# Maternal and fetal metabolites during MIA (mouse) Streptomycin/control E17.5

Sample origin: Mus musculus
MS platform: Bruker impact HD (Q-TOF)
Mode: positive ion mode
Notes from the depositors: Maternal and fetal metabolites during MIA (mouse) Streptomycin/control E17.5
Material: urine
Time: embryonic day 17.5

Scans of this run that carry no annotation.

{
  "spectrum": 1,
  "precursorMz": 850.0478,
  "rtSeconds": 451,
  "mzs": [135.007, 246.111, 248.920, 299.922, 319.945, 351.363, 359.943, 366.951, 391.970, 411.925, 412.897, 437.194, 438.190, 471.960, 485.024, 487.789, 621.274, 671.022, 675.935, 679.043, 696.985, 710.913, 807.849, 807.992, 808.942, 809.001, 810.026, 850.038],
  "intensities": [243, 112, 136, 160, 112, 121, 126, 126, 243, 117, 112, 718, 228, 131, 131, 131, 136, 112, 126, 136, 131, 112, 117, 1000, 146, 267, 170, 626]
}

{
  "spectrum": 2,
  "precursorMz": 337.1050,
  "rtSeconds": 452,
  "mzs": [122.033, 125.018, 134.998, 143.970, 158.968, 162.991, 170.945, 210.972, 223.031, 231.179, 233.961, 247.943, 250.840, 259.097, 266.922, 275.713, 276.122, 278.203, 278.980, 288.977, 292.999, 294.880, 307.755, 311.908, 319.290, 335.224, 335.309, 337.105],
  "intensities": [31, 31, 26, 43, 26, 53, 33, 63, 50, 56, 33, 30, 35, 36, 33, 48, 28, 30, 55, 50, 36, 31, 43, 48, 30, 126, 40, 1000]
}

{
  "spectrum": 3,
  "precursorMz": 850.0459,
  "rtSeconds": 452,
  "mzs": [131.019, 140.054, 166.090, 195.971, 214.946, 240.003, 270.899, 276.935, 319.924, 437.193, 438.189, 439.206, 451.946, 463.835, 534.813, 586.931, 596.783, 614.767, 651.698, 717.121, 741.010, 750.211, 751.646, 751.808, 808.003, 809.001, 810.030, 850.043],
  "intensities": [77, 102, 85, 116, 70, 92, 77, 81, 102, 1000, 95, 225, 85, 88, 77, 88, 81, 116, 81, 77, 95, 95, 81, 81, 997, 225, 77, 331]
}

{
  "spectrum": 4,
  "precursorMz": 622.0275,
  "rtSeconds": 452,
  "mzs": [183.037, 206.969, 226.980, 236.930, 240.899, 243.946, 245.933, 247.906, 273.992, 289.939, 290.939, 296.964, 336.941, 350.922, 355.853, 373.958, 394.418, 437.221, 453.808, 455.973, 457.780, 460.898, 466.903, 476.002, 514.889, 556.802, 592.381, 622.033],
  "intensities": [66, 96, 78, 75, 69, 66, 66, 72, 75, 69, 96, 75, 102, 69, 87, 78, 75, 84, 78, 81, 69, 69, 84, 93, 75, 69, 69, 1000]
}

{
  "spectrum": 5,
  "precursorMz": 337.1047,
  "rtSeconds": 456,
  "mzs": [141.069, 150.184, 175.133, 182.063, 185.044, 198.882, 199.077, 209.111, 221.067, 223.086, 228.999, 232.962, 248.992, 274.873, 278.891, 291.956, 293.961, 301.186, 309.901, 317.212, 321.238, 335.216, 337.108],
  "intensities": [83, 130, 68, 117, 65, 77, 56, 46, 96, 83, 80, 62, 52, 52, 68, 46, 77, 59, 99, 62, 52, 127, 1000]
}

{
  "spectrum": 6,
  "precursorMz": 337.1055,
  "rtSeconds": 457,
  "mzs": [83.021, 90.980, 130.159, 138.895, 193.122, 199.036, 210.972, 219.962, 232.925, 246.898, 249.176, 267.221, 277.061, 278.807, 279.229, 280.115, 288.158, 292.955, 293.029, 293.161, 310.920, 335.149, 335.196, 335.233, 335.265, 337.107],
  "intensities": [135, 79, 48, 62, 45, 135, 70, 42, 65, 67, 73, 65, 90, 45, 81, 59, 70, 62, 84, 62, 59, 62, 115, 101, 67, 1000]
}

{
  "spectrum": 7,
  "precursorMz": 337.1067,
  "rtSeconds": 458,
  "mzs": [80.951, 82.946, 125.083, 126.023, 195.113, 212.910, 218.871, 252.997, 277.214, 277.893, 291.030, 292.964, 293.914, 294.933, 294.957, 295.020, 313.003, 335.223, 337.105],
  "intensities": [57, 43, 43, 39, 35, 48, 43, 43, 50, 54, 50, 39, 59, 63, 48, 37, 54, 109, 1000]
}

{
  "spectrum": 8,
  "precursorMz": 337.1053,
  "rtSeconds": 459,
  "mzs": [83.022, 135.005, 151.102, 164.934, 192.033, 198.857, 212.970, 250.936, 255.869, 277.139, 285.187, 285.294, 291.022, 293.956, 294.049, 312.809, 331.069, 335.148, 335.232, 337.104],
  "intensities": [141, 295, 109, 173, 109, 100, 114, 77, 114, 114, 64, 59, 146, 100, 77, 59, 123, 50, 100, 1000]
}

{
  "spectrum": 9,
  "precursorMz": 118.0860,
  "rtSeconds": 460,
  "mzs": [116.971, 117.959, 118.061, 118.086, 118.123],
  "intensities": [227, 160, 120, 1000, 153]
}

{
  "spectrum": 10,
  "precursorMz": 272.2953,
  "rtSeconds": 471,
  "mzs": [98.986, 173.023, 210.948, 214.926, 232.126, 246.999, 248.994, 254.282, 272.292],
  "intensities": [50, 30, 27, 34, 53, 62, 73, 142, 1000]
}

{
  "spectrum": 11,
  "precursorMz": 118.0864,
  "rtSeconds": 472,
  "mzs": [94.948, 118.086],
  "intensities": [81, 1000]
}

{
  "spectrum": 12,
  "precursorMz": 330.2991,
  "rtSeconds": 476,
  "mzs": [98.101, 102.060, 116.070, 149.061, 192.998, 193.993, 246.083, 246.881, 248.997, 252.266, 253.247, 268.966, 277.097, 284.285, 287.126, 291.016, 299.007, 306.933, 308.997, 309.871, 311.977, 312.298, 330.302],
  "intensities": [76, 76, 458, 98, 38, 49, 76, 51, 130, 73, 35, 60, 54, 70, 57, 81, 60, 49, 51, 57, 33, 57, 1000]
}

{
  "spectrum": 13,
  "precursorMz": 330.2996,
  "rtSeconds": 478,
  "mzs": [80.945, 80.993, 83.019, 102.058, 149.059, 150.069, 152.887, 177.031, 192.940, 200.991, 231.180, 236.971, 238.250, 252.266, 255.232, 260.930, 284.297, 285.281, 294.276, 295.291, 312.286, 330.299],
  "intensities": [52, 224, 181, 100, 90, 100, 81, 105, 67, 100, 86, 62, 124, 95, 86, 76, 90, 100, 109, 129, 81, 1000]
}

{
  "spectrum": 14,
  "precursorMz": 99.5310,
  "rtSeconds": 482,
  "mzs": [78.999, 87.004, 96.009],
  "intensities": [177, 1000, 404]
}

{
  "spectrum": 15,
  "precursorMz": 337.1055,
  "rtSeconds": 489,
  "mzs": [132.984, 147.118, 166.964, 170.909, 179.058, 241.027, 250.941, 255.989, 262.003, 268.954, 280.829, 294.959, 297.947, 304.952, 319.276, 335.182, 335.224, 337.105],
  "intensities": [85, 77, 66, 103, 59, 74, 114, 154, 99, 85, 77, 74, 136, 110, 51, 55, 272, 1000]
}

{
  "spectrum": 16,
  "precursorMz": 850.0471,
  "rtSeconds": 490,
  "mzs": [135.003, 177.069, 184.899, 226.929, 248.922, 275.106, 285.016, 299.927, 339.954, 387.963, 408.175, 422.775, 496.843, 544.933, 552.937, 674.602, 675.977, 695.991, 730.549, 732.695, 736.149, 745.710, 807.870, 807.934, 807.998, 808.978, 816.826, 850.039],
  "intensities": [80, 111, 90, 101, 80, 90, 125, 132, 128, 90, 108, 80, 104, 87, 80, 108, 83, 90, 87, 90, 115, 90, 97, 222, 1000, 247, 94, 392]
}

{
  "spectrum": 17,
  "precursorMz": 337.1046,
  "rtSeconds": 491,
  "mzs": [80.947, 140.916, 171.013, 179.106, 216.044, 226.905, 252.948, 254.869, 274.023, 276.905, 277.211, 292.960, 306.909, 312.919, 315.166, 319.091, 335.107, 335.214, 335.250, 337.103],
  "intensities": [87, 99, 99, 99, 111, 67, 59, 91, 111, 67, 79, 79, 71, 51, 111, 55, 87, 91, 111, 1000]
}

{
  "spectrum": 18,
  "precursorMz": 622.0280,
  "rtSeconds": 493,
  "mzs": [131.958, 165.051, 168.002, 176.972, 198.988, 229.957, 252.083, 272.933, 311.257, 345.889, 354.937, 379.710, 413.980, 437.876, 455.977, 477.996, 492.928, 500.005, 510.278, 518.895, 525.751, 533.835, 546.376, 559.015, 585.063, 592.865, 619.172, 622.026],
  "intensities": [81, 95, 92, 125, 103, 106, 92, 73, 92, 77, 70, 194, 70, 84, 81, 110, 95, 103, 88, 70, 81, 154, 135, 73, 88, 73, 88, 1000]
}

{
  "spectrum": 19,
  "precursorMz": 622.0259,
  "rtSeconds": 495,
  "mzs": [80.947, 210.899, 256.151, 267.089, 269.926, 289.953, 297.144, 326.911, 333.952, 353.946, 365.982, 371.950, 383.153, 403.318, 412.157, 416.942, 443.790, 455.953, 475.991, 477.008, 482.902, 505.011, 540.007, 558.011, 558.867, 560.715, 564.724, 622.025],
  "intensities": [58, 49, 89, 56, 51, 58, 51, 63, 54, 54, 58, 56, 70, 51, 49, 58, 51, 65, 49, 58, 54, 61, 70, 77, 61, 51, 58, 1000]
}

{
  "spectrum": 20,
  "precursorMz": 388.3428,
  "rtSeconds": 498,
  "mzs": [83.023, 129.056, 129.091, 130.096, 130.877, 137.006, 164.913, 240.275, 256.257, 261.923, 285.897, 288.946, 291.014, 295.873, 314.980, 318.936, 330.873, 330.927, 346.371, 367.136, 368.873, 388.345],
  "intensities": [105, 74, 934, 64, 32, 61, 47, 69, 74, 34, 59, 61, 39, 69, 64, 59, 59, 37, 69, 96, 56, 1000]
}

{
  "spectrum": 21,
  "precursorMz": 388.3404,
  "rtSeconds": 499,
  "mzs": [80.947, 129.091, 130.094, 154.947, 194.076, 213.916, 216.893, 228.945, 240.921, 251.111, 252.951, 256.266, 264.981, 267.875, 268.960, 269.239, 286.937, 303.013, 318.940, 388.344],
  "intensities": [208, 1000, 239, 74, 127, 109, 63, 123, 127, 49, 95, 180, 162, 49, 92, 81, 60, 81, 60, 546]
}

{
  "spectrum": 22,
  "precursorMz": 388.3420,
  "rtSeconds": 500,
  "mzs": [83.018, 84.017, 98.991, 117.096, 129.091, 130.095, 131.097, 161.020, 190.914, 215.004, 215.020, 243.296, 257.978, 258.994, 266.956, 267.886, 282.916, 285.894, 286.920, 295.878, 301.959, 330.814, 341.903, 343.919, 346.839, 363.956, 368.896, 388.341],
  "intensities": [63, 59, 36, 50, 673, 59, 52, 73, 68, 63, 57, 48, 48, 50, 41, 48, 50, 93, 43, 95, 41, 77, 61, 52, 54, 43, 100, 1000]
}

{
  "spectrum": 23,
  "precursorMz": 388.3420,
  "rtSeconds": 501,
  "mzs": [129.069, 129.090, 130.084, 131.876, 149.025, 158.940, 175.034, 181.081, 215.008, 218.932, 250.930, 269.262, 276.988, 284.834, 294.932, 295.886, 312.777, 313.889, 319.053, 322.909, 329.980, 330.991, 331.109, 335.175, 345.113, 386.131, 386.254, 388.344],
  "intensities": [71, 1000, 118, 62, 121, 68, 93, 87, 112, 53, 65, 75, 102, 65, 102, 189, 62, 65, 68, 81, 65, 59, 75, 68, 75, 78, 71, 714]
}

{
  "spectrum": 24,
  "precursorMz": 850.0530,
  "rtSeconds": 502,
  "mzs": [90.977, 165.943, 207.965, 216.919, 242.856, 261.148, 266.936, 389.177, 441.802, 449.687, 456.783, 460.034, 505.796, 506.811, 510.881, 535.713, 543.961, 544.981, 676.007, 684.270, 787.796, 799.615, 806.642, 807.887, 807.942, 808.003, 809.012, 850.046],
  "intensities": [65, 76, 68, 68, 94, 71, 96, 68, 91, 91, 76, 68, 71, 79, 68, 85, 85, 71, 108, 79, 71, 91, 74, 133, 263, 1000, 235, 422]
}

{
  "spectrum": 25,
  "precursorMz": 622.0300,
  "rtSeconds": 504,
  "mzs": [162.909, 212.914, 275.982, 286.929, 287.951, 331.941, 349.964, 361.102, 398.948, 411.988, 413.964, 421.970, 456.823, 460.828, 476.904, 477.993, 498.882, 510.974, 536.883, 540.006, 541.000, 561.017, 581.745, 598.985, 619.039, 619.375, 620.366, 622.036],
  "intensities": [65, 68, 65, 60, 65, 89, 68, 60, 68, 60, 65, 78, 60, 60, 84, 60, 78, 68, 70, 73, 78, 63, 70, 63, 89, 389, 146, 1000]
}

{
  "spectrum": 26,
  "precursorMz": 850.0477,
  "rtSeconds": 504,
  "mzs": [80.947, 122.933, 185.062, 187.002, 212.917, 246.900, 247.112, 283.120, 370.879, 401.868, 438.961, 476.901, 517.090, 570.699, 636.750, 675.966, 676.004, 676.961, 686.520, 708.583, 721.234, 733.882, 806.685, 807.991, 809.006, 810.006, 847.955, 850.056],
  "intensities": [118, 94, 94, 94, 90, 139, 131, 118, 102, 102, 94, 114, 94, 110, 114, 151, 135, 102, 110, 151, 143, 94, 106, 1000, 363, 135, 98, 457]
}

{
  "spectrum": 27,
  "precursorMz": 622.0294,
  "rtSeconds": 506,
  "mzs": [184.074, 282.928, 296.224, 304.850, 311.947, 312.929, 316.785, 321.014, 331.941, 354.836, 368.917, 373.945, 402.878, 426.137, 479.038, 486.889, 488.441, 518.861, 520.766, 532.869, 533.835, 540.939, 560.753, 578.014, 616.476, 619.363, 620.369, 622.032],
  "intensities": [78, 61, 56, 47, 70, 78, 54, 105, 52, 47, 74, 49, 49, 54, 52, 54, 49, 58, 49, 56, 63, 56, 49, 49, 54, 244, 90, 1000]
}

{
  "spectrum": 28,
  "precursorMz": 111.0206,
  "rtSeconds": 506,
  "mzs": [88.004, 88.021, 90.949, 96.010, 97.009, 97.067, 98.008, 99.009, 105.999, 106.016, 108.010, 109.021, 111.019],
  "intensities": [318, 314, 53, 358, 1000, 94, 277, 85, 123, 251, 110, 299, 101]
}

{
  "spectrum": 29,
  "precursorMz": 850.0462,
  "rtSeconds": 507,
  "mzs": [206.899, 287.976, 291.025, 299.920, 320.923, 346.834, 411.933, 431.958, 486.761, 499.993, 515.235, 549.639, 633.033, 636.026, 650.342, 654.644, 655.982, 673.910, 675.984, 676.903, 702.794, 710.200, 774.797, 804.041, 807.996, 808.065, 809.001, 850.048],
  "intensities": [66, 63, 82, 66, 119, 66, 130, 101, 66, 61, 61, 79, 63, 61, 61, 61, 61, 63, 119, 82, 66, 79, 71, 79, 1000, 69, 182, 331]
}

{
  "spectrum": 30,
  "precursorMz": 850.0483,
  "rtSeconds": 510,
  "mzs": [83.019, 184.893, 234.182, 242.047, 245.937, 248.915, 258.916, 268.944, 285.238, 370.887, 370.928, 380.447, 431.950, 440.002, 482.889, 511.896, 564.992, 580.798, 582.900, 594.636, 644.007, 675.979, 711.730, 753.610, 790.021, 808.001, 808.243, 809.005],
  "intensities": [115, 155, 102, 97, 102, 133, 102, 106, 142, 119, 115, 150, 190, 150, 119, 115, 102, 217, 124, 115, 142, 292, 124, 128, 102, 1000, 212, 407]
}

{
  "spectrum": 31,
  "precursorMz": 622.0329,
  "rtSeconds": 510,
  "mzs": [125.989, 209.961, 224.125, 276.018, 294.941, 329.957, 337.104, 350.871, 376.810, 382.851, 391.968, 392.297, 455.933, 456.005, 462.742, 484.803, 487.062, 487.392, 493.145, 507.568, 538.684, 540.004, 541.022, 546.919, 619.391, 620.191, 620.355, 622.030],
  "intensities": [50, 55, 50, 62, 48, 145, 62, 50, 67, 64, 48, 76, 55, 55, 62, 55, 57, 67, 62, 50, 60, 143, 67, 52, 86, 55, 100, 1000]
}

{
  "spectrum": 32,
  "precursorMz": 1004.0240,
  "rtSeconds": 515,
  "mzs": [83.022, 153.075, 252.028, 384.885, 391.801, 398.941, 401.834, 424.869, 462.908, 532.587, 578.849, 585.969, 612.694, 668.636, 685.964, 725.554, 788.471, 821.518, 861.603, 905.238, 943.680, 943.904, 943.991, 944.988, 945.057, 945.965, 964.018, 970.763],
  "intensities": [126, 55, 62, 42, 38, 45, 57, 48, 38, 38, 38, 42, 52, 47, 42, 38, 69, 47, 57, 47, 43, 102, 1000, 154, 93, 40, 80, 81]
}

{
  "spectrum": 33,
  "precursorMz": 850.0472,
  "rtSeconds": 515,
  "mzs": [109.100, 154.027, 175.127, 187.941, 228.126, 266.928, 287.023, 299.911, 393.009, 440.795, 523.964, 543.952, 564.975, 584.663, 587.552, 675.977, 693.992, 695.995, 713.402, 722.903, 731.818, 748.966, 752.629, 757.768, 786.931, 808.009, 809.007, 850.051],
  "intensities": [72, 57, 72, 72, 75, 59, 59, 106, 90, 54, 67, 98, 64, 59, 67, 147, 59, 67, 77, 64, 57, 88, 62, 59, 67, 1000, 162, 531]
}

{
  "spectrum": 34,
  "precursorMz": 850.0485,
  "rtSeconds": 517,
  "mzs": [83.022, 246.931, 247.921, 282.855, 286.057, 320.918, 328.083, 354.965, 357.170, 407.897, 412.929, 431.944, 478.758, 523.367, 543.973, 594.043, 606.763, 635.940, 675.991, 676.976, 695.719, 782.894, 805.023, 808.001, 808.749, 809.007, 848.548, 850.039],
  "intensities": [68, 76, 60, 58, 52, 89, 99, 73, 52, 58, 68, 52, 68, 58, 58, 63, 60, 58, 241, 107, 55, 63, 84, 1000, 76, 141, 89, 526]
}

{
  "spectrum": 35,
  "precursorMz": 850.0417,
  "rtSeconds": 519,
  "mzs": [101.099, 120.986, 184.075, 272.935, 295.098, 320.862, 442.744, 468.216, 493.785, 513.012, 579.349, 583.960, 596.648, 645.301, 655.979, 675.982, 686.692, 762.742, 807.023, 807.912, 807.998, 808.142, 808.857, 809.010, 828.016, 828.462, 848.214, 850.049],
  "intensities": [148, 102, 98, 90, 105, 98, 90, 94, 90, 109, 156, 90, 113, 133, 156, 125, 90, 109, 102, 160, 1000, 160, 117, 473, 90, 188, 102, 602]
}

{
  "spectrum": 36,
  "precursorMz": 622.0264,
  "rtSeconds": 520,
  "mzs": [130.969, 153.941, 175.032, 176.990, 206.974, 248.984, 271.952, 294.238, 296.187, 313.267, 321.237, 322.249, 324.258, 333.940, 334.828, 360.912, 413.972, 442.978, 453.863, 462.793, 495.895, 538.852, 540.006, 557.877, 579.182, 580.979, 619.408, 622.025],
  "intensities": [84, 66, 64, 75, 61, 64, 64, 147, 66, 64, 72, 90, 78, 66, 72, 84, 101, 61, 61, 78, 87, 66, 95, 64, 95, 87, 133, 1000]
}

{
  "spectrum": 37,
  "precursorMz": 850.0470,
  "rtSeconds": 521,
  "mzs": [172.994, 228.902, 235.795, 235.974, 245.926, 258.166, 314.141, 315.939, 323.024, 391.206, 451.962, 522.853, 563.974, 564.696, 608.620, 651.598, 675.976, 693.926, 730.647, 745.821, 773.674, 781.585, 807.837, 807.996, 808.479, 808.925, 809.033, 850.055],
  "intensities": [85, 62, 76, 70, 70, 65, 68, 76, 90, 68, 65, 82, 87, 82, 93, 65, 169, 68, 68, 82, 68, 73, 113, 1000, 70, 70, 172, 586]
}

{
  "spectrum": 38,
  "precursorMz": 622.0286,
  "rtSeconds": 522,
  "mzs": [83.022, 162.926, 168.979, 212.909, 231.868, 232.987, 259.759, 285.956, 289.951, 308.923, 321.221, 322.273, 331.957, 346.917, 366.875, 378.870, 393.962, 413.959, 431.068, 497.465, 524.853, 539.993, 558.040, 601.034, 605.691, 619.364, 620.387, 622.032],
  "intensities": [71, 109, 109, 81, 78, 99, 75, 65, 68, 90, 96, 68, 71, 87, 87, 65, 65, 68, 106, 71, 78, 81, 99, 68, 71, 106, 75, 1000]
}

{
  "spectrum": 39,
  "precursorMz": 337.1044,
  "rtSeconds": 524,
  "mzs": [78.987, 81.063, 83.021, 97.098, 151.071, 156.079, 158.968, 171.012, 188.910, 195.164, 206.927, 221.118, 223.211, 234.927, 236.169, 240.264, 252.952, 253.942, 258.136, 274.915, 276.953, 277.042, 288.877, 292.904, 294.932, 319.232, 330.916, 335.234],
  "intensities": [615, 654, 923, 366, 346, 442, 1000, 539, 385, 385, 481, 442, 366, 481, 366, 519, 808, 385, 423, 366, 442, 500, 558, 500, 462, 442, 558, 462]
}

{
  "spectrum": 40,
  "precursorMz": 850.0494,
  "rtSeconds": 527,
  "mzs": [117.092, 175.030, 215.064, 236.961, 245.938, 251.105, 362.125, 417.885, 459.888, 471.879, 523.981, 564.945, 577.268, 612.883, 644.604, 661.154, 675.991, 686.675, 744.904, 754.432, 799.606, 803.637, 807.858, 807.994, 808.997, 810.000, 818.903, 850.042],
  "intensities": [69, 69, 91, 75, 75, 75, 78, 69, 75, 88, 88, 114, 78, 85, 82, 75, 212, 111, 105, 95, 85, 72, 72, 1000, 177, 101, 72, 510]
}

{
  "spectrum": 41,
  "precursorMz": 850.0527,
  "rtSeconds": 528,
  "mzs": [83.019, 135.007, 143.054, 160.087, 177.984, 184.070, 187.037, 245.938, 247.934, 378.787, 391.928, 438.845, 452.930, 462.677, 563.992, 564.947, 584.210, 609.998, 634.764, 675.946, 675.988, 767.962, 803.111, 806.793, 808.004, 808.183, 808.982, 850.043],
  "intensities": [106, 83, 66, 66, 92, 66, 75, 72, 101, 66, 95, 72, 63, 103, 86, 92, 72, 92, 83, 69, 181, 66, 72, 89, 1000, 80, 89, 290]
}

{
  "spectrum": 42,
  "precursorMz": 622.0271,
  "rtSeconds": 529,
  "mzs": [209.124, 218.969, 245.009, 245.935, 265.925, 266.911, 271.936, 274.142, 302.882, 302.922, 305.952, 337.105, 360.878, 446.835, 454.890, 473.099, 480.869, 482.857, 498.839, 501.048, 512.805, 525.786, 538.814, 574.466, 575.599, 619.043, 619.374, 622.032],
  "intensities": [131, 116, 127, 85, 116, 89, 112, 81, 120, 93, 89, 116, 96, 93, 93, 85, 96, 108, 124, 104, 93, 104, 108, 108, 135, 116, 135, 1000]
}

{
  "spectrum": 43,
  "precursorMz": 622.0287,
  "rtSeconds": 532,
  "mzs": [183.993, 194.962, 195.108, 202.957, 208.923, 228.906, 295.168, 310.936, 312.888, 316.941, 321.236, 340.044, 342.873, 371.966, 393.971, 450.898, 478.983, 505.397, 508.621, 517.143, 532.814, 553.114, 553.815, 575.059, 584.987, 587.784, 619.344, 622.025],
  "intensities": [100, 87, 90, 74, 87, 97, 74, 90, 74, 94, 71, 81, 84, 74, 232, 84, 100, 68, 81, 68, 74, 71, 81, 119, 161, 84, 113, 1000]
}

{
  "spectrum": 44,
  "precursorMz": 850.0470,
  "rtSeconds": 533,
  "mzs": [163.154, 176.996, 185.951, 254.963, 288.000, 293.225, 299.934, 345.970, 389.791, 413.370, 432.856, 454.741, 508.767, 543.969, 563.969, 574.649, 578.126, 675.061, 676.993, 698.751, 710.862, 711.807, 747.849, 783.580, 807.992, 809.008, 810.016, 850.035],
  "intensities": [91, 107, 101, 91, 76, 72, 69, 88, 69, 72, 113, 69, 76, 91, 182, 76, 79, 79, 110, 104, 72, 94, 97, 72, 1000, 340, 79, 443]
}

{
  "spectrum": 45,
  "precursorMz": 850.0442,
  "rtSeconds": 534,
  "mzs": [83.020, 143.050, 169.080, 173.059, 175.989, 247.934, 283.809, 328.969, 387.276, 406.807, 424.155, 443.969, 523.924, 525.952, 561.825, 564.675, 596.704, 635.964, 675.986, 676.973, 728.974, 731.871, 744.932, 807.995, 809.000, 811.020, 847.552, 850.045],
  "intensities": [74, 81, 85, 106, 85, 95, 74, 81, 95, 77, 77, 77, 95, 95, 88, 74, 77, 77, 166, 81, 77, 81, 81, 1000, 127, 99, 81, 581]
}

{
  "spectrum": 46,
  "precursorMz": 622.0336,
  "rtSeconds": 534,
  "mzs": [185.946, 195.002, 228.955, 229.919, 246.927, 250.907, 260.856, 264.924, 311.948, 313.951, 318.898, 336.942, 348.225, 373.782, 373.924, 415.976, 416.018, 462.366, 465.134, 465.783, 478.004, 493.817, 534.960, 543.105, 577.533, 592.146, 619.358, 622.031],
  "intensities": [83, 86, 76, 107, 141, 90, 93, 93, 114, 69, 79, 79, 110, 83, 86, 128, 79, 97, 86, 90, 76, 93, 79, 83, 72, 90, 221, 1000]
}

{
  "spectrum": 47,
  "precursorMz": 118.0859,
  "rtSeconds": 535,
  "mzs": [76.931, 118.086],
  "intensities": [97, 1000]
}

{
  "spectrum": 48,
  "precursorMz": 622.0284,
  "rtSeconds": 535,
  "mzs": [162.967, 210.923, 212.919, 244.926, 246.924, 247.931, 323.256, 337.046, 412.829, 427.808, 440.919, 455.995, 457.987, 466.019, 475.994, 482.263, 515.301, 517.917, 524.757, 528.707, 539.993, 545.432, 563.880, 564.224, 612.243, 619.310, 619.419, 622.029],
  "intensities": [89, 109, 93, 82, 78, 93, 121, 113, 109, 89, 113, 132, 89, 148, 117, 132, 109, 89, 109, 82, 179, 82, 101, 109, 86, 93, 136, 1000]
}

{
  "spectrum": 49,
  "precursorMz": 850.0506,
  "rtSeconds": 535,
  "mzs": [87.038, 203.849, 223.942, 228.907, 231.917, 234.895, 243.951, 339.946, 408.804, 428.113, 428.783, 440.004, 461.986, 497.674, 513.948, 543.962, 558.733, 583.979, 620.120, 637.241, 675.976, 680.761, 740.697, 772.833, 787.421, 807.996, 809.002, 850.049],
  "intensities": [113, 72, 96, 123, 89, 78, 116, 109, 157, 99, 78, 72, 78, 85, 75, 109, 75, 99, 85, 102, 82, 116, 75, 89, 82, 1000, 195, 259]
}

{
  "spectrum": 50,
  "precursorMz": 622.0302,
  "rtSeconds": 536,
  "mzs": [176.909, 184.075, 229.914, 242.289, 243.943, 245.936, 254.919, 283.176, 286.850, 291.936, 292.242, 304.076, 329.958, 371.882, 375.893, 386.803, 439.022, 452.963, 476.988, 483.879, 512.114, 534.815, 535.032, 541.015, 573.318, 577.859, 578.065, 622.034],
  "intensities": [91, 88, 81, 77, 112, 130, 91, 84, 84, 91, 81, 77, 77, 140, 77, 84, 84, 81, 77, 105, 77, 109, 95, 98, 81, 91, 81, 1000]
}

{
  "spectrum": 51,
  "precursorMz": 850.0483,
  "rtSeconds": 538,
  "mzs": [100.948, 246.920, 319.935, 329.205, 358.901, 395.125, 451.963, 460.721, 481.017, 543.950, 561.854, 585.712, 589.757, 594.649, 697.731, 708.585, 722.836, 750.752, 765.721, 786.698, 799.102, 800.019, 807.917, 807.999, 809.034, 847.043, 847.697, 850.039],
  "intensities": [117, 99, 94, 127, 127, 117, 122, 117, 141, 178, 131, 188, 94, 122, 131, 108, 108, 127, 136, 103, 108, 146, 164, 1000, 362, 108, 127, 615]
}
